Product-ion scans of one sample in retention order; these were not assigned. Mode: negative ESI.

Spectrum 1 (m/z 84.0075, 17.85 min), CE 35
51.225(693)
52.105(660)
52.319(791)
53.381(1000)
55.004(814)
55.769(735)
55.807(786)
65.093(766)
67.651(763)
76.444(888)
77.474(842)

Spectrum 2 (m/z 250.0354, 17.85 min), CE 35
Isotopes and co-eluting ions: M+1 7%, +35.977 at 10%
66.893(22)
137.022(26)
166.053(1000)
214.924(23)

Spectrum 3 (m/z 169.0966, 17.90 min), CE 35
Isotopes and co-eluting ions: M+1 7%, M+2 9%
71.012(43)
92.865(45)
125.095(116)
129.953(50)
142.122(95)
169.097(1000)

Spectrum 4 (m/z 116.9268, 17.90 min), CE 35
59.012(15)
60.992(176)
65.075(9)
72.968(72)
73.028(128)
77.011(10)
93.045(10)
99.007(12)
99.924(182)
105.011(9)
111.071(10)
116.927(1000)

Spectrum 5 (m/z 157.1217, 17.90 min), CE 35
78.958(21)
90.970(1000)
90.993(22)
113.059(34)
133.017(25)
157.122(806)

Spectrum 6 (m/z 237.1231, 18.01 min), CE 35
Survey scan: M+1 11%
55.975(20)
62.065(19)
166.053(148)
178.151(29)
188.938(30)
193.133(101)
237.123(1000)

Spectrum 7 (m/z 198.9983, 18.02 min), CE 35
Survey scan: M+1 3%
58.992(237)
68.994(292)
78.957(18)
91.092(16)
128.995(1000)
130.991(18)
146.986(173)
151.842(18)
184.212(17)

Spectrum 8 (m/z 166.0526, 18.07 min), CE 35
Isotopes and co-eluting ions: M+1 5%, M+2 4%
56.994(42)
59.984(11)
60.992(148)
68.994(131)
79.956(351)
80.964(35)
96.987(12)
114.964(7)
122.031(6)
122.966(488)
123.004(6)
140.976(301)
158.987(6)
166.053(1000)

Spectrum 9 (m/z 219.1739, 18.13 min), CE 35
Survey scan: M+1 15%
219.095(11)
219.174(1000)
219.219(9)
219.265(13)

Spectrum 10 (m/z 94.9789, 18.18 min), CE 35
58.970(16)
76.968(1000)
94.979(799)

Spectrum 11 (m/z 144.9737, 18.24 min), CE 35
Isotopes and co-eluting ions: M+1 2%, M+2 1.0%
56.994(1000)
60.992(138)
99.041(30)
100.984(180)

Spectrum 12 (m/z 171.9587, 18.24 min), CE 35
65.994(1000)
111.080(397)
154.946(580)
154.958(227)

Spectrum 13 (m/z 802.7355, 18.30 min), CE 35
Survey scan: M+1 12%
57.917(589)
79.922(589)
79.926(542)
100.984(650)
145.107(580)
166.053(679)
177.068(656)
188.938(1000)
206.948(976)
303.814(814)
313.689(686)
317.245(857)
656.967(821)

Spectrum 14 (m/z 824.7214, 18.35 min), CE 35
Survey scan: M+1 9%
69.943(167)
188.938(278)
262.965(192)
378.447(205)
417.484(207)
506.826(498)
612.793(1000)
702.285(179)

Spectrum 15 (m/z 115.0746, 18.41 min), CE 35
59.012(56)
59.984(85)
68.994(97)
71.012(1000)
71.049(151)
72.015(49)
74.992(48)
75.007(47)
78.934(45)
115.075(564)

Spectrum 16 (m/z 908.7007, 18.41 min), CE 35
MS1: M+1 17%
63.987(684)
119.111(844)
119.840(895)
141.093(878)
220.776(763)
430.059(896)
852.099(1000)

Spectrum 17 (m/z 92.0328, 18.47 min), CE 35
54.814(73)
63.811(87)
65.476(81)
73.010(164)
81.039(90)
87.553(95)
92.033(1000)

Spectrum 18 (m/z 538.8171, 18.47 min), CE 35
66.885(693)
78.919(879)
142.186(822)
437.276(1000)

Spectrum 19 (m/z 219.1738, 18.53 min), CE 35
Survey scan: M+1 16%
219.097(7)
219.129(10)
219.174(1000)
219.209(13)
219.263(12)

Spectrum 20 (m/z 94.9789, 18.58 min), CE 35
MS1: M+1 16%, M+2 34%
58.970(11)
76.968(1000)
94.979(796)

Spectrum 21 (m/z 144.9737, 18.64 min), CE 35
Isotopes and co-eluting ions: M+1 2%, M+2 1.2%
56.994(1000)
60.992(147)
99.041(46)
100.984(189)

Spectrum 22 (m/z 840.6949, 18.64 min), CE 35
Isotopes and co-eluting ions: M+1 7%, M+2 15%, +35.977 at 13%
58.903(590)
66.028(590)
75.003(629)
78.099(699)
80.020(595)
99.002(710)
113.858(712)
366.985(692)
472.076(771)
475.318(1000)
688.869(772)
792.475(799)

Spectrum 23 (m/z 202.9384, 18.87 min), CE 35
56.994(1000)
59.984(200)
60.991(12)
72.968(103)
82.973(30)
99.041(25)
114.963(242)
120.970(12)
130.937(29)
178.933(20)

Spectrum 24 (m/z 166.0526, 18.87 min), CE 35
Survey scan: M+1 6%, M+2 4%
56.994(48)
59.984(13)
60.992(157)
68.994(181)
79.956(348)
80.964(29)
96.987(11)
114.963(9)
122.031(12)
122.966(512)
123.001(12)
136.051(6)
140.976(263)
152.827(6)
166.053(1000)

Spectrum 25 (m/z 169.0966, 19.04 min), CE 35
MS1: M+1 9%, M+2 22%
60.955(69)
125.095(146)
131.847(84)
142.123(206)
169.097(1000)

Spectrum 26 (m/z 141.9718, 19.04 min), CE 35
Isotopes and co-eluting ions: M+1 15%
59.901(226)
60.991(824)
97.963(314)
97.982(1000)

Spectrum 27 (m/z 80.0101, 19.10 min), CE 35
58.770(628)
61.969(1000)
74.049(800)
78.077(705)

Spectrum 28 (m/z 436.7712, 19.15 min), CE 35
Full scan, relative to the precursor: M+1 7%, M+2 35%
55.024(10)
72.968(19)
157.829(13)
236.860(1000)
236.911(23)
254.870(37)

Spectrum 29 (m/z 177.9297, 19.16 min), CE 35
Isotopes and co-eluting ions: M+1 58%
60.992(900)
68.163(727)
87.613(887)
108.932(1000)
122.966(864)
126.689(873)
140.513(715)
161.531(760)

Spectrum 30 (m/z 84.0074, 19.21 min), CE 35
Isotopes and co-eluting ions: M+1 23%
51.544(612)
52.537(673)
52.994(807)
60.992(1000)
62.580(747)
75.854(852)
80.427(674)
81.106(726)

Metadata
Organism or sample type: Mus musculus
Acquired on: Thermo Q Exactive Orbitrap
Preparation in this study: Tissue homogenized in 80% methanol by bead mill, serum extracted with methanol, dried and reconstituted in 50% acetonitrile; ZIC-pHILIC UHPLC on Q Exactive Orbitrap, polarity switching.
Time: embryonic day 12
Genotype: Akita diabetic dam
Health: diabetic pregnancy (hyperglycemic)
Material: fetal heart
Treatment: 13C-glucose infusion of dam for 3 hours
Data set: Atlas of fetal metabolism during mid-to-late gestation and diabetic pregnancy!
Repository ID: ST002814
